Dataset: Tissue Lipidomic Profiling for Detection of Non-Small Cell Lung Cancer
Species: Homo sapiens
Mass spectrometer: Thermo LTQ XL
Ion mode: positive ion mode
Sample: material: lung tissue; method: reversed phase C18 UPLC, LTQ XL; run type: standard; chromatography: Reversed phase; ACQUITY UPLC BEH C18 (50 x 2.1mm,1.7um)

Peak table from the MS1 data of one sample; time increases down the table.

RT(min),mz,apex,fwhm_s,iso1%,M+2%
12.35,618.9259,2.2e3,22,-,-
12.35,1142.2539,1.3e3,39,-,-
12.35,158.0545,1.2e3,17,-,-
12.39,114.0902,4.6e3,22,-,-
12.39,967.0664,2.4e3,22,-,-
12.39,113.0697,1.7e3,53,-,-
12.39,246.2413,1.7e3,53,-,-
12.39,427.3852,1.5e3,19,-,-
12.39,178.1576,1.5e3,31,-,-
12.39,114.0538,1.2e3,12,-,-
12.43,199.2789,4.1e3,31,-,-
12.43,144.1014,3.5e3,19,-,-
12.43,213.0044,2.8e3,31,-,-
12.43,118.1214,2.1e3,96,-,-
12.43,186.1481,1.7e3,22,-,-
12.43,226.9500,1.7e3,80,-,-
12.43,241.7701,1.5e3,19,-,-
12.43,360.1780,1.4e3,24,-,-
12.43,53.9650,1.0e3,51,-,-
12.47,125.9851,3.7e3,48,-,-
12.47,136.0744,1.9e3,92,-,-
12.47,197.4465,1.6e3,19,-,-
12.47,360.3597,1.5e3,29,-,-
12.51,197.3660,6.8e3,17,-,-
12.51,237.0918,3.9e3,41,-,-
12.51,302.3027,1.8e3,29,-,-
12.55,228.1962,2.6e3,24,-,-
12.55,79.0210,2.5e3,29,-,-
12.55,141.1012,1.8e3,120,-,-
12.55,457.4369,1.8e3,14,-,-
12.55,191.0284,1.2e3,19,-,-
12.59,392.2886,4.6e3,43,-,-
12.59,384.3535,3.6e3,19,-,-
12.59,429.4132,3.6e3,19,-,-
12.59,250.1742,2.9e3,10,-,-
12.59,141.1373,1.4e3,19,-,-
12.59,130.1214,1.2e3,39,-,-
12.59,137.0457,1.2e3,17,-,-
12.63,388.3896,2.5e3,55,-,-
12.63,53.9703,2.1e3,60,-,-
